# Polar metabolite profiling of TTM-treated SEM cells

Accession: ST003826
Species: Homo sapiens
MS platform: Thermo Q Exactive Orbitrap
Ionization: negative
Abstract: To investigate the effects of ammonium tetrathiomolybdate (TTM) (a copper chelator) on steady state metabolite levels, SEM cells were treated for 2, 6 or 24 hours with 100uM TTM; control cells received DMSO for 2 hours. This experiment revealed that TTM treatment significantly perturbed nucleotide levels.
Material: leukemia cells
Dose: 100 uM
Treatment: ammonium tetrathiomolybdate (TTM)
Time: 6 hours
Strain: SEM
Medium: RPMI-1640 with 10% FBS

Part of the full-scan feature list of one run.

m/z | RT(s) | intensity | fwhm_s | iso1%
154.947 | 700 | 1.3e6 | 16 | -
131.998 | 700 | 1.2e6 | 14 | -
376.894 | 700 | 1.0e6 | 16 | -
200.952 | 700 | 9.9e5 | 15 | -
186.965 | 700 | 4.5e5 | 25 | -
134.047 | 700 | 4.3e5 | 69 | -
494.078 | 700 | 3.3e5 | 20 | -
411.039 | 700 | 2.8e5 | 12 | -
173.026 | 700 | 2.5e5 | 15 | -
227.931 | 700 | 2.5e5 | 14 | -
388.948 | 702 | 6.7e5 | 12 | -
321.007 | 702 | 6.5e5 | 25 | -
186.969 | 702 | 5.1e5 | 12 | -
241.994 | 702 | 4.9e5 | 16 | -
202.941 | 702 | 4.8e5 | 20 | -
229.976 | 702 | 2.5e5 | 48 | -
278.004 | 703 | 5.8e5 | 12 | -
166.975 | 704 | 4.8e5 | 11 | -
588.074 | 704 | 2.7e5 | 15 | -
362.993 | 705 | 1.2e6 | 186 | -
594.925 | 705 | 8.3e5 | 14 | -
251.961 | 705 | 5.7e5 | 19 | -
338.072 | 705 | 3.0e5 | 25 | -
200.965 | 706 | 1.2e6 | 34 | -
282.956 | 706 | 3.6e5 | 29 | -
231.050 | 706 | 2.9e5 | 40 | -
404.083 | 706 | 2.7e5 | 11 | -
281.996 | 706 | 2.6e5 | 29 | -
323.042 | 706 | 2.4e5 | 39 | -
303.072 | 706 | 2.4e5 | 47 | -
504.928 | 707 | 6.4e5 | 21 | -
88.996 | 707 | 3.8e5 | 14 | -
157.050 | 707 | 2.9e5 | 13 | -
88.991 | 709 | 2.5e6 | 22 | -
402.995 | 709 | 6.0e5 | 18 | -
288.036 | 709 | 5.9e5 | 29 | -
425.093 | 709 | 5.8e5 | 15 | -
392.083 | 709 | 2.9e5 | 30 | -
349.903 | 709 | 2.5e5 | 32 | -
247.057 | 709 | 2.2e5 | 13 | -
115.003 | 710 | 3.3e6 | 6 | -
209.975 | 710 | 8.5e5 | 26 | -
100.988 | 710 | 5.7e5 | 13 | -
261.072 | 710 | 2.2e5 | 12 | -
363.093 | 711 | 5.6e5 | 12 | -
447.077 | 711 | 3.5e5 | 29 | -
138.970 | 712 | 1.8e6 | 13 | -
442.016 | 712 | 4.6e5 | 21 | -
264.035 | 712 | 3.9e5 | 21 | -
211.971 | 712 | 2.3e5 | 27 | -
191.012 | 713 | 2.7e5 | 12 | -
186.004 | 716 | 5.5e5 | 21 | -
191.027 | 716 | 3.9e5 | 34 | -
243.050 | 716 | 3.7e5 | 20 | -
170.993 | 716 | 3.6e5 | 12 | -
142.014 | 716 | 2.4e5 | 18 | -
297.046 | 716 | 2.4e5 | 43 | -
88.997 | 716 | 2.3e5 | 22 | -
210.972 | 717 | 3.3e6 | 27 | -
313.004 | 717 | 2.3e6 | 141 | -
282.993 | 717 | 1.1e6 | 27 | -
214.035 | 717 | 1.1e6 | 14 | -
278.051 | 717 | 1.0e6 | 20 | -
287.040 | 717 | 8.2e5 | 104 | -
312.007 | 717 | 6.8e5 | 33 | -
336.093 | 717 | 4.2e5 | 12 | -
235.009 | 717 | 3.0e5 | 27 | -
328.979 | 717 | 2.3e5 | 11 | -
288.949 | 718 | 2.3e6 | 30 | -
96.960 | 718 | 2.3e6 | 14 | -
318.046 | 718 | 1.7e6 | 14 | -
380.083 | 718 | 1.6e6 | 13 | 20
311.004 | 718 | 7.8e5 | 13 | -
174.040 | 718 | 7.7e5 | 13 | -
270.938 | 718 | 6.0e5 | 29 | -
287.004 | 718 | 4.9e5 | 13 | -
274.056 | 718 | 4.7e5 | 25 | -
118.942 | 718 | 3.6e5 | 13 | -
396.970 | 718 | 3.5e5 | 7 | -
216.909 | 718 | 3.2e5 | 9 | -
261.061 | 718 | 2.8e5 | 27 | -
304.011 | 718 | 2.5e5 | 19 | -
207.051 | 718 | 2.4e5 | 18 | -
370.078 | 718 | 2.4e5 | 25 | -
322.077 | 718 | 2.4e5 | 21 | -
272.041 | 719 | 3.3e6 | 14 | 12
208.937 | 719 | 3.2e5 | 14 | -
194.927 | 719 | 2.7e5 | 7 | -
327.056 | 719 | 2.3e5 | 14 | -
88.991 | 720 | 9.2e5 | 33 | -
234.025 | 720 | 6.6e5 | 16 | -
275.022 | 721 | 2.9e5 | 19 | -
198.004 | 723 | 1.2e6 | 32 | -
109.040 | 723 | 4.3e5 | 9 | -
290.967 | 723 | 3.8e5 | 16 | -
142.051 | 723 | 2.4e5 | 47 | -
271.009 | 724 | 3.5e6 | 18 | 10
173.009 | 724 | 3.5e6 | 18 | 9
131.035 | 724 | 1.5e6 | 15 | -
247.045 | 724 | 6.9e5 | 57 | -
366.067 | 724 | 6.7e5 | 18 | -
287.953 | 724 | 6.3e5 | 28 | -
160.061 | 724 | 4.4e5 | 14 | -
289.949 | 724 | 2.6e5 | 29 | -
265.056 | 724 | 2.6e5 | 48 | -
228.014 | 724 | 2.3e5 | 27 | -
90.971 | 724 | 2.3e5 | 16 | -
109.029 | 724 | 2.2e5 | 29 | -
481.977 | 725 | 3.0e6 | 18 | 10
338.988 | 725 | 1.9e6 | 24 | 7
366.927 | 725 | 4.2e5 | 27 | -
251.469 | 725 | 4.0e5 | 14 | -
96.009 | 725 | 2.8e5 | 408 | -
270.010 | 725 | 2.7e5 | 14 | -
503.945 | 725 | 2.2e5 | 28 | -
244.046 | 726 | 3.2e6 | 14 | 10
329.062 | 727 | 3.0e5 | 15 | -
85.029 | 730 | 5.2e5 | 33 | -
205.035 | 731 | 3.6e6 | 40 | 9
246.990 | 731 | 1.2e6 | 5 | -
294.993 | 731 | 1.1e6 | 26 | -
184.025 | 731 | 9.8e5 | 58 | -
231.014 | 731 | 6.2e5 | 41 | -
310.988 | 731 | 4.9e5 | 19 | -
326.925 | 731 | 3.9e5 | 62 | -
210.004 | 731 | 2.6e5 | 22 | -
183.012 | 731 | 2.4e5 | 29 | -
604.069 | 732 | 2.6e5 | 15 | -
235.045 | 733 | 2.3e6 | 21 | 12
263.040 | 733 | 1.1e6 | 78 | -
507.079 | 733 | 4.7e5 | 19 | -
175.024 | 737 | 3.7e6 | 21 | 7
390.981 | 737 | 9.6e5 | 57 | 16
157.014 | 737 | 9.4e5 | 26 | -
372.970 | 737 | 6.2e5 | 19 | -
155.035 | 737 | 5.5e5 | 20 | -
197.976 | 737 | 3.4e5 | 22 | -
293.997 | 737 | 3.1e5 | 31 | -
465.088 | 737 | 2.7e5 | 42 | -
277.056 | 737 | 2.6e5 | 65 | -
388.965 | 737 | 2.2e5 | 18 | -
197.009 | 738 | 2.3e6 | 19 | 8
278.015 | 738 | 1.4e6 | 24 | -
453.088 | 738 | 8.7e5 | 33 | 26
277.020 | 738 | 7.7e5 | 24 | -
285.025 | 738 | 7.4e5 | 32 | -
302.051 | 738 | 7.2e5 | 27 | -
296.025 | 738 | 4.1e5 | 28 | -
246.033 | 738 | 3.3e5 | 19 | -
262.953 | 738 | 2.5e5 | 18 | -
118.004 | 738 | 2.4e5 | 120 | -
353.072 | 739 | 1.1e6 | 24 | -
259.045 | 739 | 5.9e5 | 84 | -
289.056 | 739 | 5.4e5 | 38 | -
154.014 | 740 | 1.7e6 | 19 | -
152.989 | 740 | 7.3e5 | 44 | -
168.984 | 740 | 5.4e5 | 317 | -
197.995 | 740 | 4.1e5 | 15 | -
368.999 | 740 | 2.8e5 | 13 | -
154.003 | 740 | 2.7e5 | 21 | -
146.024 | 740 | 2.4e5 | 183 | -
332.062 | 740 | 2.4e5 | 54 | -
340.031 | 740 | 2.3e5 | 22 | -
389.985 | 741 | 2.3e5 | 55 | -
286.056 | 741 | 2.2e5 | 45 | -
245.030 | 743 | 3.0e6 | 18 | -
153.990 | 743 | 3.1e5 | 13 | -
215.019 | 744 | 1.7e6 | 21 | 10
375.057 | 744 | 1.1e6 | 64 | -
297.025 | 744 | 5.1e5 | 129 | -
409.062 | 744 | 3.7e5 | 66 | -
314.051 | 744 | 3.0e5 | 91 | -
154.995 | 744 | 2.7e5 | 8 | -
135.986 | 744 | 2.3e5 | 21 | -
339.046 | 744 | 2.2e5 | 12 | -
410.094 | 745 | 7.0e5 | 21 | -
136.994 | 745 | 6.2e5 | 27 | -
204.015 | 745 | 4.3e5 | 13 | -
198.986 | 745 | 4.2e5 | 20 | -
151.993 | 745 | 3.4e5 | 24 | -
125.994 | 745 | 2.9e5 | 31 | -
420.078 | 745 | 2.6e5 | 32 | -
462.895 | 745 | 2.4e5 | 18 | -
432.078 | 745 | 2.3e5 | 75 | -
330.046 | 746 | 1.9e6 | 18 | 18
237.025 | 746 | 1.8e6 | 20 | 10
108.004 | 746 | 7.2e5 | 22 | -
386.073 | 746 | 2.7e5 | 28 | -
477.087 | 746 | 2.5e5 | 52 | -
122.991 | 747 | 2.9e5 | 52 | -
360.970 | 747 | 2.9e5 | 53 | -
461.057 | 747 | 2.5e5 | 40 | -
116.983 | 749 | 3.7e6 | 5 | -
89.991 | 749 | 1.6e6 | 5 | -
177.004 | 749 | 1.4e6 | 8 | -
217.035 | 749 | 1.3e6 | 28 | -
319.011 | 749 | 1.1e6 | 5 | -
353.053 | 749 | 1.0e6 | 5 | -
72.993 | 749 | 6.2e5 | 6 | -
427.052 | 749 | 6.1e5 | 9 | -
149.009 | 749 | 5.5e5 | 7 | -
208.018 | 749 | 3.6e5 | 5 | -
125.006 | 749 | 3.3e5 | 27 | -
290.022 | 749 | 3.3e5 | 13 | -
145.050 | 749 | 3.2e5 | 125 | -
259.984 | 749 | 3.0e5 | 21 | -
74.025 | 749 | 3.0e5 | 46 | -
138.986 | 749 | 2.9e5 | 31 | -
139.003 | 749 | 2.6e5 | 125 | -
460.899 | 750 | 2.5e6 | 27 | 18
286.919 | 750 | 2.4e6 | 47 | 9
421.062 | 750 | 1.1e6 | 42 | -
229.035 | 750 | 8.7e5 | 37 | -
197.996 | 750 | 5.0e5 | 14 | -
273.061 | 750 | 4.7e5 | 24 | -
125.002 | 750 | 3.9e5 | 27 | -
110.991 | 750 | 3.6e5 | 34 | -
297.911 | 750 | 3.1e5 | 21 | -
143.035 | 750 | 2.6e5 | 123 | -
161.045 | 750 | 2.6e5 | 89 | -
153.991 | 751 | 2.9e5 | 8 | -
219.968 | 751 | 2.3e5 | 21 | -
153.990 | 752 | 3.2e5 | 21 | -
139.993 | 752 | 2.4e5 | 24 | -
372.057 | 754 | 1.4e6 | 17 | 14
257.030 | 754 | 1.2e6 | 43 | -
378.048 | 754 | 5.9e5 | 35 | -
356.008 | 754 | 2.4e5 | 21 | -
275.040 | 756 | 3.0e6 | 29 | 12
127.003 | 756 | 1.2e6 | 21 | -
229.958 | 756 | 4.6e5 | 21 | -
271.045 | 756 | 4.3e5 | 51 | -
191.016 | 756 | 4.2e5 | 13 | -
369.067 | 756 | 3.6e5 | 32 | -
241.035 | 756 | 3.6e5 | 99 | -
302.023 | 756 | 3.3e5 | 46 | -
185.045 | 756 | 2.6e5 | 45 | -
390.067 | 756 | 2.5e5 | 92 | -
306.055 | 756 | 2.3e5 | 31 | -
274.028 | 756 | 2.2e5 | 48 | -
161.009 | 757 | 2.4e6 | 13 | -
319.067 | 757 | 3.1e5 | 31 | -
414.067 | 757 | 2.5e5 | 86 | -
201.004 | 758 | 3.5e6 | 13 | 8
283.045 | 758 | 3.1e5 | 71 | -
219.014 | 759 | 3.2e6 | 14 | -
352.052 | 759 | 1.2e6 | 41 | -
300.036 | 759 | 8.1e5 | 68 | -
309.035 | 759 | 5.9e5 | 17 | -
260.041 | 759 | 5.1e5 | 24 | -
73.029 | 759 | 3.3e5 | 22 | -
307.012 | 759 | 2.2e5 | 7 | -
304.031 | 760 | 1.1e6 | 17 | -
171.030 | 760 | 5.6e5 | 57 | -
139.040 | 760 | 3.4e5 | 25 | -
396.970 | 760 | 3.2e5 | 43 | -
196.025 | 760 | 3.1e5 | 79 | -
297.882 | 760 | 2.9e5 | 53 | -
124.004 | 760 | 2.4e5 | 84 | -
285.061 | 760 | 2.3e5 | 34 | -
317.051 | 761 | 3.3e6 | 22 | 13
321.046 | 761 | 1.7e6 | 63 | 14
198.040 | 761 | 5.1e5 | 71 | -
331.066 | 761 | 4.4e5 | 28 | -
295.885 | 761 | 3.5e5 | 60 | -
152.035 | 761 | 3.0e5 | 81 | -
171.066 | 761 | 2.4e5 | 80 | -
240.014 | 763 | 1.8e6 | 20 | -
416.083 | 763 | 3.9e5 | 35 | -
142.998 | 763 | 3.7e5 | 13 | -
220.018 | 763 | 2.6e5 | 12 | -
354.047 | 763 | 2.6e5 | 116 | -
228.999 | 764 | 3.9e5 | 20 | -
309.046 | 765 | 3.5e6 | 31 | 11
521.982 | 765 | 2.2e6 | 21 | 13
405.067 | 765 | 6.4e5 | 67 | -
252.998 | 765 | 4.5e5 | 22 | -
384.057 | 765 | 2.4e5 | 119 | -
377.052 | 765 | 2.2e5 | 27 | -
543.950 | 766 | 7.3e5 | 25 | -
185.009 | 766 | 3.2e5 | 67 | -
265.019 | 769 | 1.1e6 | 22 | 10
339.056 | 769 | 5.1e5 | 58 | -
145.014 | 770 | 3.2e6 | 19 | 6
112.988 | 770 | 1.6e6 | 15 | -
170.993 | 770 | 1.0e6 | 15 | -
228.015 | 770 | 4.2e5 | 22 | -
87.009 | 771 | 1.7e6 | 20 | -
371.025 | 771 | 1.4e6 | 19 | 15
276.072 | 771 | 1.1e6 | 14 | -
371.062 | 771 | 2.9e5 | 40 | -
240.998 | 771 | 2.3e5 | 15 | -
379.052 | 772 | 8.9e5 | 45 | -
189.000 | 772 | 7.1e5 | 9 | -
295.030 | 772 | 6.3e5 | 30 | -
340.031 | 772 | 4.6e5 | 21 | -
477.068 | 772 | 3.2e5 | 17 | -
391.051 | 773 | 2.1e6 | 34 | 16
320.062 | 773 | 1.1e6 | 17 | 13
188.997 | 773 | 2.3e5 | 7 | -
301.020 | 774 | 2.6e6 | 45 | -
233.030 | 774 | 1.2e6 | 82 | -
507.079 | 774 | 7.2e5 | 20 | -
579.027 | 774 | 3.7e5 | 14 | -
435.078 | 774 | 3.5e5 | 51 | -
312.036 | 774 | 3.1e5 | 104 | -
321.966 | 774 | 3.0e5 | 37 | -
381.031 | 774 | 2.3e5 | 13 | -
353.036 | 776 | 1.0e6 | 17 | -
181.014 | 778 | 1.3e6 | 74 | 10
267.014 | 778 | 3.5e5 | 86 | -
213.040 | 778 | 3.5e5 | 30 | -
402.067 | 778 | 2.6e5 | 68 | -
253.010 | 778 | 2.2e5 | 24 | -
341.015 | 779 | 1.1e6 | 19 | 15
153.019 | 779 | 5.8e5 | 116 | -
239.019 | 779 | 4.7e5 | 175 | -
325.041 | 779 | 4.5e5 | 81 | -
333.046 | 780 | 1.5e6 | 104 | -
243.014 | 780 | 1.1e6 | 51 | 14
254.030 | 780 | 1.0e6 | 18 | -
347.062 | 780 | 8.7e5 | 99 | -
268.009 | 780 | 7.6e5 | 70 | -
255.014 | 780 | 6.1e5 | 80 | -
224.020 | 780 | 4.2e5 | 45 | -
177.040 | 780 | 3.8e5 | 17 | -
451.073 | 780 | 2.8e5 | 102 | -
341.051 | 780 | 2.8e5 | 97 | -
271.009 | 782 | 2.5e6 | 18 | 12
306.046 | 782 | 5.0e5 | 40 | -
180.030 | 782 | 4.8e5 | 30 | -
136.040 | 782 | 3.2e5 | 58 | -
155.000 | 783 | 2.9e5 | 7 | -
322.041 | 785 | 3.5e5 | 21 | -
475.072 | 785 | 2.6e5 | 97 | -
232.046 | 786 | 1.3e6 | 15 | -
225.999 | 786 | 5.6e5 | 22 | -
235.009 | 787 | 2.7e6 | 20 | 9
261.025 | 787 | 2.7e6 | 41 | 10
276.036 | 787 | 1.9e6 | 15 | -
309.035 | 787 | 4.7e5 | 30 | -
183.029 | 787 | 3.4e5 | 85 | -
357.046 | 789 | 6.2e5 | 117 | -
189.040 | 790 | 6.3e5 | 14 | -
283.009 | 790 | 3.9e5 | 63 | -
397.062 | 790 | 2.6e5 | 45 | -
378.067 | 790 | 2.6e5 | 20 | -
158.993 | 791 | 3.0e5 | 13 | -
164.028 | 791 | 2.4e5 | 20 | -
169.014 | 793 | 6.2e5 | 80 | -
132.030 | 795 | 5.2e5 | 14 | -
207.014 | 796 | 2.7e6 | 5 | -
217.035 | 796 | 1.8e6 | 5 | -
204.999 | 796 | 1.8e6 | 13 | -
187.966 | 796 | 1.6e6 | 15 | -
210.972 | 796 | 1.2e6 | 6 | -
353.052 | 796 | 9.6e5 | 5 | -
320.031 | 796 | 6.6e5 | 7 | -
307.047 | 796 | 6.4e5 | 6 | -
307.012 | 796 | 6.2e5 | 6 | -
277.036 | 796 | 6.0e5 | 4 | -
237.025 | 796 | 4.9e5 | 17 | -
314.999 | 796 | 3.8e5 | 17 | -
149.009 | 796 | 3.7e5 | 30 | -
74.025 | 796 | 3.6e5 | 12 | -
337.020 | 796 | 3.4e5 | 11 | -
311.061 | 796 | 2.8e5 | 5 | -
209.976 | 796 | 2.5e5 | 24 | -
397.041 | 796 | 2.3e5 | 85 | -
365.993 | 796 | 2.2e5 | 41 | -
143.976 | 797 | 6.1e5 | 15 | -
204.015 | 797 | 4.7e5 | 14 | -
218.030 | 797 | 2.5e5 | 18 | -
267.035 | 797 | 2.3e5 | 19 | -
213.004 | 798 | 1.7e6 | 15 | 8
393.067 | 798 | 1.5e6 | 19 | -
403.052 | 798 | 8.8e5 | 82 | -
343.030 | 798 | 7.8e5 | 91 | -
182.046 | 798 | 5.6e5 | 194 | -
355.030 | 798 | 3.8e5 | 170 | -
400.051 | 798 | 2.9e5 | 71 | -
399.056 | 798 | 2.7e5 | 102 | -
297.036 | 798 | 2.3e5 | 19 | -
316.039 | 798 | 2.2e5 | 59 | -
463.072 | 799 | 2.7e5 | 116 | -
270.025 | 800 | 8.4e5 | 33 | -
228.999 | 800 | 7.7e5 | 14 | -
286.020 | 800 | 2.9e5 | 66 | -
141.019 | 800 | 2.7e5 | 150 | -
130.014 | 800 | 2.6e5 | 15 | -
388.051 | 800 | 2.5e5 | 78 | -
174.040 | 800 | 2.5e5 | 18 | -
315.035 | 802 | 1.7e6 | 34 | -
361.041 | 802 | 1.1e6 | 103 | -
316.031 | 802 | 8.6e5 | 30 | -
327.035 | 802 | 7.7e5 | 98 | -
370.041 | 802 | 6.4e5 | 24 | -
367.051 | 802 | 6.3e5 | 45 | -
201.999 | 802 | 4.7e5 | 15 | -
369.046 | 802 | 2.9e5 | 110 | -
